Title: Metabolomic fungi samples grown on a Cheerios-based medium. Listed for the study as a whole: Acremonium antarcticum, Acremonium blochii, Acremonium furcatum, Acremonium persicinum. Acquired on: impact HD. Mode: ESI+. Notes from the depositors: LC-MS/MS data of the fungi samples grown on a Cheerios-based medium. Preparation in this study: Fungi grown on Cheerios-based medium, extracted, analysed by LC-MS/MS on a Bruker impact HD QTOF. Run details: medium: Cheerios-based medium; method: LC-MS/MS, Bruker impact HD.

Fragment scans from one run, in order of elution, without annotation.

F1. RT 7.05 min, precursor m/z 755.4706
123.039: 1% / 181.083: 1% / 229.084: 1% / 257.081: 3% / 275.095: 1% / 303.088: 1% / 303.161: 1% / 331.152: 2% / 405.225: 2% / 433.223: 2% / 699.408: 4% / 700.409: 1% / 753.456: 1% / 755.471: 100%

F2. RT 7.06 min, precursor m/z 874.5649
816.487: 3% / 818.504: 3% / 872.550: 96% / 874.564: 100%

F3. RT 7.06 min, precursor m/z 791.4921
735.428: 4% / 736.433: 2% / 791.492: 100%

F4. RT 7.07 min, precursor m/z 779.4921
123.041: 7% / 137.057: 3% / 184.071: 3% / 193.084: 3% / 197.077: 4% / 223.095: 3% / 237.108: 3% / 255.121: 4% / 295.118: 4% / 723.436: 5% / 775.522: 5% / 776.519: 14% / 777.479: 32% / 779.491: 100%

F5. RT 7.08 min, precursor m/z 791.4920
661.356: 1% / 735.429: 5% / 736.434: 2% / 737.438: 1% / 791.492: 100%

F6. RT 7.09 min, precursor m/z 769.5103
269.082: 21% / 287.091: 27% / 305.102: 20% / 315.086: 62% / 333.097: 100% / 334.100: 17% / 351.107: 54% / 361.093: 22% / 371.151: 28% / 379.103: 61% / 389.159: 65% / 435.164: 23% / 445.221: 54% / 463.233: 17%

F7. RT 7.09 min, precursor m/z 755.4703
123.040: 4% / 137.058: 2% / 184.072: 2% / 195.101: 1% / 197.076: 1% / 209.079: 2% / 267.120: 1% / 311.145: 1% / 329.155: 3% / 367.179: 1% / 699.408: 3% / 700.409: 2% / 753.454: 4% / 755.471: 100%

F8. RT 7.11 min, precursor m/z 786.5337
184.073: 34% / 315.086: 43% / 333.097: 70% / 343.154: 28% / 346.165: 71% / 351.107: 60% / 379.102: 57% / 389.159: 51% / 435.165: 35% / 445.220: 68% / 565.302: 29% / 726.494: 47% / 727.514: 33% / 735.432: 100%

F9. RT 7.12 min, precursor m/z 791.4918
661.354: 1% / 735.430: 5% / 736.433: 2% / 737.439: 1% / 788.520: 1% / 789.527: 1% / 791.491: 100%

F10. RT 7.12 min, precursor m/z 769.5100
241.085: 25% / 269.081: 100% / 270.085: 17% / 287.091: 19% / 315.160: 22% / 343.154: 56% / 361.164: 16% / 371.149: 32% / 389.160: 19% / 417.227: 63% / 418.231: 20% / 445.223: 36% / 491.300: 28% / 519.295: 26%

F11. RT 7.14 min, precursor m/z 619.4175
123.040: 3% / 197.076: 2% / 211.095: 2% / 251.124: 2% / 313.168: 2% / 329.157: 3% / 393.968: 2% / 477.987: 4% / 540.007: 10% / 558.019: 3% / 563.359: 4% / 617.404: 12% / 617.480: 5% / 619.419: 100%

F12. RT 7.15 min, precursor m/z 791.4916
661.355: 1% / 735.429: 5% / 736.432: 2% / 737.436: 1% / 788.532: 1% / 791.492: 100%

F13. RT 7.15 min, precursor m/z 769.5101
241.086: 22% / 269.081: 100% / 270.084: 18% / 287.091: 17% / 315.158: 19% / 343.153: 54% / 361.163: 16% / 371.149: 26% / 417.228: 56% / 418.231: 14% / 445.223: 26% / 491.301: 19% / 519.297: 22% / 767.473: 15%

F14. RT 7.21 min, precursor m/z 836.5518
484.272: 4% / 558.341: 5% / 586.335: 5% / 632.343: 6% / 632.413: 6% / 660.409: 4% / 688.405: 29% / 689.409: 15% / 690.412: 4% / 734.488: 13% / 735.487: 6% / 762.482: 5% / 763.482: 4% / 836.554: 100%

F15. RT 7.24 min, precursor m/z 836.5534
484.272: 5% / 530.277: 4% / 558.341: 6% / 586.339: 8% / 614.334: 5% / 632.345: 8% / 632.413: 4% / 660.413: 7% / 661.409: 4% / 688.407: 41% / 689.408: 17% / 734.488: 9% / 762.481: 7% / 836.554: 100%

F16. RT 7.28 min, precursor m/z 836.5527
484.270: 4% / 486.284: 3% / 512.267: 4% / 558.342: 4% / 586.336: 9% / 632.342: 3% / 660.412: 3% / 661.412: 2% / 688.405: 21% / 689.407: 7% / 734.484: 9% / 735.487: 4% / 762.483: 5% / 836.554: 100%

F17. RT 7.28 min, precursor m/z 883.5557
123.040: 2% / 137.055: 2% / 181.084: 1% / 195.098: 1% / 197.078: 1% / 239.086: 1% / 425.218: 1% / 455.226: 1% / 467.223: 1% / 827.489: 2% / 880.628: 1% / 881.540: 10% / 881.631: 5% / 883.555: 100%

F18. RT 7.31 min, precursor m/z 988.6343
123.040: 1% / 137.057: 1% / 195.097: 1% / 235.130: 1% / 237.108: 1% / 251.122: 1% / 253.107: 1% / 283.122: 1% / 295.152: 1% / 311.150: 1% / 367.213: 1% / 932.575: 1% / 986.616: 16% / 988.634: 100%

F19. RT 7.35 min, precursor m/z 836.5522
123.041: 24% / 181.085: 20% / 195.098: 12% / 197.077: 11% / 211.094: 10% / 223.096: 10% / 235.131: 12% / 237.111: 12% / 255.119: 13% / 293.176: 10% / 329.155: 10% / 586.341: 10% / 688.418: 16% / 836.552: 100%

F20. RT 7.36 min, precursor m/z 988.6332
123.041: 5% / 179.068: 4% / 181.086: 4% / 211.095: 7% / 237.108: 3% / 255.114: 3% / 267.118: 4% / 277.142: 3% / 283.117: 3% / 297.132: 4% / 381.193: 4% / 409.191: 4% / 986.621: 19% / 988.634: 100%

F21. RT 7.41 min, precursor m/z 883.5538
122.096: 1% / 123.040: 1% / 385.166: 1% / 459.238: 1% / 487.239: 1% / 505.246: 1% / 533.306: 1% / 561.315: 1% / 827.496: 2% / 828.500: 1% / 881.541: 1% / 883.555: 100%

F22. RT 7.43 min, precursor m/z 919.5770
863.516: 3% / 864.517: 1% / 919.577: 100%

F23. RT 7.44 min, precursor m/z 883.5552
123.043: 1% / 181.088: 1% / 193.083: 1% / 251.123: 1% / 253.105: 1% / 329.153: 1% / 387.197: 1% / 443.223: 1% / 827.494: 2% / 828.488: 1% / 881.541: 2% / 881.622: 1% / 883.555: 100%

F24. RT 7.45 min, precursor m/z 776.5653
123.040: 17% / 137.056: 14% / 181.083: 15% / 197.079: 12% / 209.079: 18% / 211.094: 11% / 223.094: 12% / 237.113: 16% / 311.147: 11% / 329.158: 13% / 385.182: 11% / 403.195: 13% / 415.194: 12% / 776.567: 100%

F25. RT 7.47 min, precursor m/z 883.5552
121.063: 2% / 122.098: 2% / 123.043: 2% / 181.085: 2% / 237.108: 3% / 253.141: 4% / 269.139: 2% / 367.199: 2% / 399.200: 2% / 437.221: 2% / 827.490: 2% / 881.535: 6% / 881.677: 2% / 883.554: 100%

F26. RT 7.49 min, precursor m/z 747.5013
122.095: 1% / 123.042: 1% / 137.057: 1% / 195.101: 1% / 237.107: 1% / 329.159: 1% / 576.386: 1% / 617.364: 1% / 688.513: 3% / 689.521: 1% / 691.437: 2% / 693.455: 1% / 745.487: 10% / 747.503: 100%

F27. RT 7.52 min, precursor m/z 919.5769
789.444: 1% / 863.514: 2% / 864.517: 1% / 916.618: 2% / 917.614: 2% / 919.576: 100%

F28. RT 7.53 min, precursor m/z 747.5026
122.097: 1% / 123.041: 1% / 137.056: 1% / 195.097: 1% / 211.093: 1% / 255.122: 1% / 313.164: 1% / 329.158: 1% / 385.185: 1% / 387.201: 1% / 691.437: 3% / 692.437: 1% / 745.488: 10% / 747.502: 100%

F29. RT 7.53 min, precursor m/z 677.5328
122.096: 3% / 123.040: 4% / 137.056: 2% / 181.085: 2% / 195.099: 2% / 209.078: 3% / 255.117: 2% / 329.159: 5% / 339.252: 12% / 340.255: 3% / 387.198: 2% / 395.278: 5% / 675.513: 2% / 677.534: 100%

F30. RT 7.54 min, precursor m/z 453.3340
122.096: 11% / 123.043: 7% / 163.073: 4% / 177.091: 5% / 181.083: 7% / 187.036: 100% / 188.040: 9% / 193.083: 6% / 205.048: 7% / 209.078: 9% / 223.094: 5% / 267.120: 5% / 295.154: 5% / 453.333: 13%
